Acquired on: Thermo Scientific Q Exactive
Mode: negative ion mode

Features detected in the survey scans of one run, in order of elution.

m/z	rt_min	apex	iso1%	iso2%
71.013	5.74	4.5e4	-	-
311.168	5.75	2.5e5	-	-
418.974	5.75	2.1e5	-	-
259.091	5.75	2.0e5	-	-
325.184	5.75	1.5e5	-	-
375.202	5.75	1.4e5	-	-
239.997	5.75	1.3e5	-	-
421.244	5.75	1.3e5	-	-
297.153	5.75	1.2e5	-	-
241.108	5.75	1.0e5	-	-
419.229	5.75	1.0e5	-	-
95.050	5.75	9.9e4	-	-
159.066	5.75	9.1e4	-	-
137.025	5.75	8.8e4	-	-
299.150	5.75	8.3e4	-	-
125.036	5.75	3.2e4	-	-
129.019	5.75	3.0e4	-	-
459.326	5.76	3.0e5	-	-
225.994	5.76	1.9e5	-	-
265.075	5.76	1.5e5	-	-
328.984	5.76	1.4e5	-	-
390.001	5.77	2.8e5	-	-
528.066	5.77	2.4e5	-	-
180.957	5.77	1.5e5	-	-
122.022	5.77	1.1e5	-	-
510.024	5.77	1.1e5	-	-
246.981	5.77	1.0e5	-	-
140.008	5.77	9.2e4	-	-
304.849	5.78	3.1e5	-	-
222.911	5.78	2.8e5	-	-
381.009	5.78	2.8e5	-	-
813.014	5.78	2.7e5	-	-
386.777	5.78	2.1e5	-	-
82.003	5.78	1.8e5	-	-
895.017	5.78	1.6e5	-	-
627.017	5.78	1.4e5	-	-
283.028	5.80	3.5e5	-	-
203.032	5.80	2.3e5	-	-
304.967	5.80	1.5e5	-	-
306.198	5.80	1.3e5	-	-
82.002	5.80	9.7e4	-	-
197.043	5.80	8.2e4	-	-
529.037	5.80	5.3e4	-	-
619.019	5.81	2.3e5	-	-
226.027	5.81	1.8e5	-	-
157.012	5.81	1.8e5	-	-
388.274	5.81	8.4e4	-	-
99.006	5.82	3.3e5	-	-
608.990	5.82	1.8e5	-	-
921.549	5.83	3.0e5	-	-
198.975	5.83	2.2e5	-	-
505.767	5.83	5.9e4	-	-
577.549	5.84	1.0e5	-	-
446.982	5.84	7.2e4	-	-
99.006	5.85	2.8e5	-	-
364.978	5.85	2.0e5	-	-
469.348	5.86	2.9e5	-	-
632.527	5.86	2.8e5	52	-
209.999	5.86	2.7e5	-	-
82.003	5.86	2.6e5	-	-
526.987	5.86	2.4e5	-	-
645.517	5.86	2.3e5	-	-
691.187	5.86	2.1e5	-	-
714.428	5.86	1.8e5	-	-
757.544	5.86	1.6e5	-	-
282.975	5.86	9.1e4	-	-
224.131	5.86	7.6e4	-	-
891.525	5.87	2.6e5	-	-
365.031	5.87	2.4e5	-	-
851.026	5.87	1.7e5	-	-
701.023	5.89	2.3e5	-	-
633.550	5.89	2.2e5	-	-
428.022	5.89	2.1e5	-	-
740.002	5.89	2.1e5	-	-
798.544	5.89	2.0e5	-	-
447.034	5.89	2.0e5	-	-
715.655	5.89	1.7e5	-	-
80.925	5.89	5.3e4	-	-
686.519	5.89	3.2e5	-	-
140.749	5.89	9.1e4	-	-
127.040	5.89	8.3e4	-	-
113.993	5.89	7.5e4	-	-
85.595	5.89	7.0e4	-	-
727.520	5.90	2.9e5	-	-
140.009	5.90	1.7e5	-	-
125.993	5.90	5.6e4	-	-
72.072	5.90	5.1e4	-	-
932.526	5.91	2.5e5	62	-
904.008	5.91	2.0e5	-	-
800.048	5.91	1.8e5	-	-
813.014	5.91	9.2e4	-	-
130.060	5.91	7.5e4	-	-
897.498	5.92	3.4e5	-	-
850.524	5.92	3.3e5	-	-
225.027	5.92	2.8e5	-	-
304.963	5.92	1.7e5	-	-
692.072	5.92	1.6e5	-	-
604.515	5.92	7.1e4	-	-
774.074	5.92	6.0e4	-	-
768.521	5.93	3.5e5	-	-
591.025	5.93	2.8e5	-	-
657.999	5.93	2.3e5	-	-
973.528	5.93	2.1e5	-	-
545.014	5.93	1.9e5	-	-
411.990	5.93	1.6e5	-	-
610.069	5.94	2.4e5	-	-
141.195	5.94	1.6e5	-	-
142.303	5.94	1.2e5	-	-
604.014	5.95	2.6e5	-	-
140.981	5.96	1.6e5	-	-
493.993	5.96	1.6e5	-	-
141.052	5.96	1.5e5	-	-
627.018	5.96	1.5e5	-	-
139.748	5.96	1.3e5	-	-
305.083	5.96	1.2e5	-	-
140.944	5.96	7.6e4	-	-
404.003	5.96	6.1e4	-	-
82.003	5.97	2.4e5	-	-
553.011	5.97	2.1e5	-	-
124.002	5.98	2.2e5	-	-
122.033	5.98	1.4e5	-	-
197.043	5.98	1.3e5	-	-
728.021	5.98	8.0e4	-	-
292.011	5.98	4.6e4	-	-
697.997	5.99	2.4e5	-	-
130.060	5.99	2.1e5	-	-
780.000	5.99	2.1e5	-	-
575.996	5.99	1.9e5	-	-
615.995	6.00	2.9e5	-	-
82.003	6.00	2.8e5	-	-
822.004	6.00	2.3e5	-	-
551.445	6.00	1.7e5	-	-
944.005	6.00	1.4e5	-	-
657.497	6.00	6.1e4	-	-
785.012	6.00	5.8e4	-	-
604.014	6.01	1.2e5	-	-
550.621	6.01	1.0e5	-	-
821.503	6.01	3.9e4	-	-
468.706	6.02	2.6e5	-	-
545.015	6.02	2.2e5	-	-
904.007	6.02	1.7e5	-	-
750.980	6.02	1.2e5	-	-
739.500	6.02	1.1e5	-	-
614.986	6.02	1.1e5	-	-
97.066	6.02	1.1e5	-	-
201.057	6.03	3.0e5	-	-
171.027	6.03	1.3e5	-	-
780.500	6.04	1.7e5	-	-
352.213	6.04	1.2e5	-	-
668.977	6.04	1.0e5	-	-
791.980	6.04	9.4e4	-	-
973.526	6.04	8.5e4	-	-
115.076	6.04	5.5e4	-	-
844.963	6.04	3.5e4	-	-
137.991	6.04	2.1e5	-	-
460.330	6.04	1.2e5	-	-
510.024	6.04	1.0e5	-	-
551.450	6.04	4.2e4	-	-
529.037	6.04	3.5e4	-	-
463.012	6.05	2.8e5	-	-
417.322	6.05	1.9e5	-	-
926.965	6.05	1.1e5	-	-
862.002	6.05	1.0e5	-	-
130.061	6.06	2.2e5	-	-
469.351	6.06	1.3e5	-	-
390.294	6.06	1.1e5	-	-
519.347	6.06	1.0e5	-	-
220.990	6.06	8.2e4	-	-
365.063	6.06	7.8e4	-	-
97.027	6.06	4.2e4	-	-
285.026	6.06	4.1e4	-	-
113.061	6.07	2.4e5	-	-
709.978	6.07	1.3e5	-	-
142.996	6.07	9.3e4	-	-
121.014	6.07	8.1e4	-	-
832.981	6.07	6.8e4	-	-
404.003	6.07	3.6e4	-	-
238.994	6.08	2.0e5	-	-
137.061	6.08	1.1e5	-	-
141.172	6.08	7.2e4	-	-
648.045	6.09	1.1e5	-	-
122.022	6.09	1.1e5	-	-
283.060	6.09	9.4e4	-	-
116.934	6.09	7.5e4	-	-
141.060	6.09	6.5e4	-	-
374.013	6.09	6.1e4	-	-
141.036	6.10	3.4e5	-	-
112.986	6.10	2.1e5	-	-
140.910	6.10	2.0e5	-	-
82.003	6.10	1.1e5	-	-
180.038	6.10	9.0e4	-	-
762.961	6.10	6.7e4	-	-
696.988	6.10	3.5e4	-	-
169.012	6.10	3.3e4	-	-
122.025	6.10	3.3e4	-	-
484.040	6.11	3.2e5	-	-
566.042	6.11	1.4e5	-	-
141.125	6.11	9.2e4	-	-
532.982	6.11	8.3e4	-	-
359.207	6.11	6.4e4	-	-
284.030	6.11	6.2e4	-	-
415.234	6.11	6.1e4	-	-
307.997	6.12	3.2e5	-	-
479.286	6.12	7.1e4	-	-
431.228	6.12	7.0e4	-	-
491.286	6.12	6.8e4	-	-
627.975	6.12	6.4e4	-	-
157.031	6.12	6.1e4	-	-
317.976	6.12	5.9e4	-	-
447.260	6.12	5.0e4	-	-
680.957	6.12	4.6e4	-	-
472.003	6.13	1.5e5	-	-
111.045	6.13	1.3e5	-	-
361.187	6.13	1.1e5	-	-
477.270	6.13	1.1e5	-	-
405.213	6.13	8.8e4	-	-
319.176	6.13	8.3e4	-	-
331.176	6.13	8.1e4	-	-
137.028	6.13	7.2e4	-	-
196.073	6.13	6.6e4	-	-
139.038	6.13	6.1e4	-	-
730.048	6.13	6.0e4	-	-
417.249	6.13	5.1e4	-	-
142.303	6.13	5.0e4	-	-
479.249	6.13	4.8e4	-	-
300.009	6.13	4.5e4	-	-
225.994	6.14	3.4e5	-	-
99.045	6.14	1.9e5	-	-
437.239	6.14	1.8e5	29	-
120.017	6.14	1.6e5	-	-
321.155	6.14	1.2e5	-	-
165.028	6.14	9.8e4	-	-
163.024	6.14	9.8e4	-	-
301.166	6.14	9.8e4	-	-
393.213	6.14	9.3e4	-	-
352.213	6.14	9.2e4	-	-
239.059	6.14	8.8e4	-	-
357.192	6.14	8.7e4	-	-
493.265	6.14	8.3e4	-	-
346.260	6.14	8.2e4	-	-
273.134	6.14	7.7e4	-	-
435.223	6.14	7.7e4	-	-
373.187	6.14	7.5e4	-	-
194.988	6.14	6.5e4	-	-
450.979	6.14	6.2e4	-	-
243.123	6.14	6.2e4	-	-
315.145	6.14	5.9e4	-	-
379.234	6.14	5.8e4	-	-
387.202	6.14	5.8e4	-	-
109.030	6.14	5.2e4	-	-
391.071	6.14	4.9e4	-	-
303.145	6.14	4.8e4	-	-
333.192	6.14	4.6e4	-	-
124.040	6.14	4.4e4	-	-
211.059	6.14	4.3e4	-	-
289.166	6.14	4.2e4	-	-
139.076	6.14	4.0e4	-	-
265.075	6.15	3.2e5	-	-
459.326	6.15	2.5e5	-	-
227.065	6.15	2.4e5	-	-
363.202	6.15	2.3e5	-	-
238.031	6.15	2.1e5	-	-
328.984	6.15	2.1e5	-	-
325.184	6.15	2.0e5	-	-
259.091	6.15	1.9e5	-	-
97.066	6.15	1.8e5	-	-
305.160	6.15	1.8e5	-	-
421.244	6.15	1.8e5	-	-
158.989	6.15	1.6e5	-	-
333.155	6.15	1.5e5	-	-
391.197	6.15	1.5e5	-	-
168.066	6.15	1.5e5	-	-
297.153	6.15	1.2e5	-	-
317.160	6.15	1.2e5	-	-
215.065	6.15	1.2e5	-	-
299.150	6.15	1.1e5	-	-
449.239	6.15	1.0e5	-	-
193.065	6.15	9.5e4	-	-
453.234	6.15	9.3e4	-	-
293.176	6.15	9.2e4	-	-
461.275	6.15	9.1e4	-	-
95.050	6.15	8.9e4	-	-
275.150	6.15	8.9e4	-	-
395.192	6.15	8.7e4	-	-
495.280	6.15	8.6e4	-	-
157.994	6.15	8.5e4	-	-
277.129	6.15	8.3e4	-	-
433.244	6.15	8.2e4	-	-
347.171	6.15	8.2e4	-	-
213.149	6.15	8.0e4	-	-
535.312	6.15	7.7e4	-	-
435.260	6.15	7.5e4	-	-
150.056	6.15	7.5e4	-	-
335.089	6.15	7.4e4	-	-
551.306	6.15	7.4e4	-	-
451.255	6.15	7.3e4	-	-
309.068	6.15	7.2e4	-	-
153.092	6.15	7.0e4	-	-
403.233	6.15	6.8e4	-	-
507.280	6.15	6.7e4	-	-
184.098	6.15	6.4e4	-	-
92.034	6.15	6.3e4	-	-
201.113	6.15	6.1e4	-	-
553.322	6.15	5.9e4	-	-
124.052	6.15	5.7e4	-	-
321.192	6.15	5.7e4	-	-
349.187	6.15	5.6e4	-	-
569.317	6.15	5.6e4	-	-
401.218	6.15	5.3e4	-	-
519.317	6.15	5.1e4	-	-
221.155	6.15	5.1e4	-	-
329.160	6.15	5.1e4	-	-
97.029	6.15	4.9e4	-	-
465.233	6.15	4.8e4	-	-
259.155	6.15	4.7e4	-	-
463.255	6.15	4.6e4	-	-
261.134	6.15	4.6e4	-	-
235.121	6.15	4.5e4	-	-
158.082	6.15	4.4e4	-	-
177.092	6.15	4.3e4	-	-
338.998	6.15	4.3e4	-	-
407.192	6.15	4.0e4	-	-
139.051	6.15	3.9e4	-	-
213.113	6.15	3.2e4	-	-
159.002	6.16	3.2e5	-	-
311.168	6.16	2.4e5	20	-
379.197	6.16	2.1e5	-	-
164.039	6.16	1.4e5	-	-
375.202	6.16	1.4e5	-	-
230.039	6.16	1.2e5	-	-
419.228	6.16	1.2e5	-	-
246.041	6.16	1.1e5	-	-
335.171	6.16	9.2e4	-	-
244.130	6.16	8.8e4	-	-
241.108	6.16	7.2e4	-	-
377.218	6.16	7.2e4	-	-
511.275	6.16	7.1e4	-	-
291.145	6.16	6.9e4	-	-
289.129	6.16	5.8e4	-	-
303.181	6.16	5.5e4	-	-
403.264	6.16	5.4e4	-	-
417.213	6.16	5.4e4	-	-
151.051	6.16	5.1e4	-	-
345.192	6.16	5.0e4	-	-
196.011	6.16	4.7e4	-	-
389.218	6.16	4.7e4	-	-
195.102	6.16	4.5e4	-	-
489.270	6.16	4.4e4	-	-
395.228	6.16	4.3e4	-	-
345.155	6.16	4.0e4	-	-
110.036	6.16	4.0e4	-	-
459.260	6.16	4.0e4	-	-
403.197	6.16	3.9e4	-	-
163.062	6.17	7.9e4	-	-
217.108	6.17	5.4e4	-	-
112.999	6.17	4.6e4	-	-
166.051	6.17	4.4e4	-	-
94.972	6.17	4.3e4	-	-
105.038	6.17	4.0e4	-	-
78.919	6.17	3.6e4	-	-
283.155	6.17	2.9e4	-	-
104.021	6.18	2.1e5	-	-
224.165	6.18	9.3e4	-	-
215.051	6.18	8.2e4	-	-
97.029	6.18	5.7e4	-	-
168.002	6.18	5.1e4	-	-
235.181	6.18	4.0e4	-	-
225.113	6.18	3.8e4	-	-
195.077	6.18	3.6e4	-	-
119.976	6.19	1.6e5	-	-
164.984	6.19	5.2e4	-	-
163.941	6.19	4.8e4	-	-
123.057	6.20	9.3e4	-	-
167.071	6.20	5.4e4	-	-
122.061	6.20	5.3e4	-	-
152.035	6.20	3.3e4	-	-
116.929	6.21	2.7e5	-	-
105.955	6.21	1.8e5	-	-
148.906	6.21	1.2e5	-	-
164.072	6.21	8.7e4	-	-
99.047	6.21	8.0e4	-	-
147.963	6.21	5.8e4	-	-
103.024	6.21	4.2e4	-	-
158.910	6.21	3.8e4	-	-
120.977	6.21	3.4e4	-	-
167.065	6.21	3.1e4	-	-
82.041	6.21	8.1e4	-	-
148.970	6.21	6.1e4	-	-
75.028	6.21	3.6e4	-	-
146.065	6.21	3.6e4	-	-
162.940	6.21	3.6e4	-	-
119.947	6.21	3.2e4	-	-
140.999	6.22	1.3e5	-	-
135.045	6.22	1.2e5	-	-
106.041	6.22	6.0e4	-	-
158.910	6.23	4.9e4	-	-
418.325	6.23	3.1e4	-	-
140.998	6.24	1.5e5	-	-
101.981	6.24	8.5e4	-	-
87.020	6.24	5.4e4	-	-
